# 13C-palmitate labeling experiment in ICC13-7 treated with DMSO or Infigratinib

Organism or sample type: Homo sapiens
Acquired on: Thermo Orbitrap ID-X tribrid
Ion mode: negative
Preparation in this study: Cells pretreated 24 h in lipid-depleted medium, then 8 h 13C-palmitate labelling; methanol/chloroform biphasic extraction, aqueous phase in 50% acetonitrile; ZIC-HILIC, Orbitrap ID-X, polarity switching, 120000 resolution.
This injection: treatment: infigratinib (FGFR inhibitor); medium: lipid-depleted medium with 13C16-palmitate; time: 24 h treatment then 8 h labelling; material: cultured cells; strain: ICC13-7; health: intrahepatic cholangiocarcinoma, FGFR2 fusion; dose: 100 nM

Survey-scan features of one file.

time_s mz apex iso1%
1575 175.043 5.4e5 -
1577 94.981 1.7e6 -
1577 100.986 8.1e5 -
1577 156.943 1.5e5 -
1577 122.968 1.1e5 -
1578 175.043 2.4e5 1
1578 100.986 2.4e5 -
1578 166.957 1.2e5 -
1580 100.986 7.4e5 -
1580 116.929 2.3e5 -
1580 105.000 1.4e5 -
1583 94.981 1.6e6 -
1583 100.986 7.9e5 -
1583 116.929 2.1e5 -
1583 144.975 1.6e5 -
1583 105.000 1.2e5 -
1583 162.960 8.3e4 -
1583 144.975 1.7e5 -
1583 166.957 1.1e5 -
1583 116.928 1.0e5 -
1585 116.929 2.4e5 -
1585 105.000 1.4e5 -
1586 175.043 5.7e5 -
1586 194.906 1.7e5 -
1586 122.968 9.6e4 -
1588 100.986 7.5e5 -
1588 90.971 4.6e5 -
1588 172.958 1.2e5 -
1589 175.043 2.5e5 -
1591 94.981 1.7e6 0
1591 212.075 7.8e5 -
1591 166.957 1.1e5 -
1592 100.986 2.3e5 -
1592 116.929 2.3e5 -
1592 122.967 9.7e4 -
1593 175.043 6.0e5 -
1593 156.943 1.6e5 -
1594 144.975 1.7e5 2
1596 94.981 1.6e6 -
1596 212.075 7.6e5 -
1596 105.000 1.4e5 -
1597 100.986 7.8e5 -
1597 175.043 5.6e5 6
1597 116.929 2.4e5 -
1597 172.958 1.1e5 -
1599 94.981 1.7e6 -
1600 175.043 2.5e5 14
1600 100.986 2.3e5 -
1600 116.929 9.9e4 -
1602 116.929 2.1e5 -
1602 78.959 1.4e5 -
1603 175.043 6.0e5 -
1603 194.906 1.8e5 -
1603 144.975 1.6e5 -
1603 122.968 9.2e4 -
1604 76.970 6.7e5 -
1604 116.929 2.3e5 -
1604 105.000 1.5e5 -
1605 100.986 7.7e5 -
1605 175.043 2.5e5 -
1607 105.000 1.4e5 -
1607 172.958 1.2e5 -
1608 122.967 8.8e4 -
1610 94.981 1.7e6 -
1610 100.986 7.3e5 -
1610 175.043 6.2e5 -
1610 90.971 5.1e5 -
1611 194.906 1.7e5 -
1611 144.975 1.7e5 -
1611 156.943 1.5e5 -
1611 172.958 1.1e5 -
1613 175.043 6.4e5 -
1613 116.929 2.3e5 -
1615 100.986 7.2e5 -
1615 116.929 2.3e5 1
1616 172.958 1.2e5 -
1616 122.968 9.1e4 -
1618 90.971 5.2e5 -
1618 144.975 1.6e5 -
1618 105.000 1.3e5 -
1619 175.043 2.6e5 6
1621 100.986 7.6e5 -
1621 76.970 6.6e5 -
1621 156.943 1.6e5 1
1621 122.968 9.1e4 -
1623 212.075 7.8e5 -
1623 175.043 6.0e5 -
1623 194.906 1.8e5 -
1623 78.959 1.5e5 -
1624 175.043 2.6e5 -
1626 94.981 1.7e6 -
1626 100.986 6.9e5 -
1626 105.000 1.5e5 -
1626 95.980 8.3e4 -
1627 144.975 1.6e5 -
1629 100.986 7.7e5 -
1629 76.970 6.4e5 -
1630 175.043 6.0e5 -
1630 116.929 2.1e5 -
1630 144.975 1.6e5 3
1630 172.958 1.2e5 -
1632 100.986 7.2e5 -
1632 90.971 5.4e5 -
1632 166.957 1.1e5 -
1632 175.043 2.6e5 -
1632 144.975 1.6e5 3
1632 116.928 9.9e4 -
1634 175.043 5.6e5 -
1635 122.968 8.4e4 -
1637 94.981 1.7e6 -
1637 76.970 6.4e5 -
1637 156.943 1.5e5 -
1637 172.958 1.2e5 -
1638 100.986 7.5e5 -
1638 175.043 6.2e5 -
1638 116.929 2.4e5 -
1638 144.975 1.6e5 1
1640 94.981 1.7e6 -
1640 212.075 8.0e5 -
1640 194.906 1.8e5 -
1640 105.000 1.4e5 -
1641 144.975 1.5e5 -
1641 122.967 8.3e4 -
1642 100.986 6.8e5 -
1642 76.970 6.3e5 -
1642 194.906 2.0e5 -
1642 172.958 1.3e5 -
1643 175.043 2.7e5 -
1643 144.975 1.6e5 -
1643 156.943 1.5e5 -
1643 116.929 1.0e5 -
1645 94.981 1.7e6 -
1645 116.929 2.2e5 -
1645 96.970 1.2e5 -
1646 144.975 1.6e5 -
1648 100.986 6.7e5 -
1648 90.971 5.6e5 -
1649 175.043 6.1e5 -
1651 100.986 6.8e5 -
1651 76.970 6.3e5 -
1651 166.957 9.9e4 -
1652 100.986 2.2e5 -
1652 144.975 1.5e5 -
1653 175.043 5.9e5 -
1653 156.943 1.6e5 1
1653 122.968 8.3e4 -
1654 116.929 2.3e5 -
1656 94.981 1.6e6 -
1656 90.971 5.5e5 -
1657 100.986 2.2e5 4
1657 144.975 1.5e5 -
1659 212.075 7.8e5 -
1659 100.986 7.1e5 1
1659 175.043 6.2e5 5
1659 233.166 9.2e4 -
1662 94.981 1.6e6 0
1662 175.043 6.0e5 5
1662 156.943 1.6e5 -
1662 172.958 1.2e5 0
1662 166.957 9.1e4 -
1664 156.943 1.5e5 -
1665 175.043 6.5e5 5
1665 144.975 1.6e5 -
1665 116.929 1.0e5 -
1667 76.970 6.2e5 -
1667 116.929 2.2e5 -
1667 105.000 1.4e5 -
1670 94.981 1.6e6 -
1670 156.943 1.6e5 -
1670 96.970 1.2e5 -
1671 100.986 6.4e5 -
1671 144.975 1.5e5 -
1672 175.043 6.2e5 -
1672 156.943 1.5e5 -
1672 172.958 1.2e5 -
1673 100.986 2.1e5 -
1673 194.906 1.8e5 1
1675 94.981 1.6e6 -
1675 116.929 2.5e5 -
1675 166.957 8.7e4 -
1676 144.975 1.5e5 -
1678 100.986 6.9e5 -
1678 76.970 6.1e5 -
1681 90.971 5.8e5 -
1681 194.906 1.9e5 -
1681 175.043 6.6e5 6
1684 156.943 1.6e5 2
1684 144.975 1.4e5 -
1686 172.958 1.2e5 1
1687 100.986 6.4e5 -
1687 116.929 2.3e5 -
1689 94.981 1.6e6 -
1689 90.971 6.1e5 -
1690 175.043 6.5e5 -
1690 100.986 2.1e5 -
1690 144.975 1.5e5 -
1691 212.075 7.9e5 -
1691 172.958 1.2e5 -
1692 144.975 1.5e5 -
1694 116.928 1.0e5 1
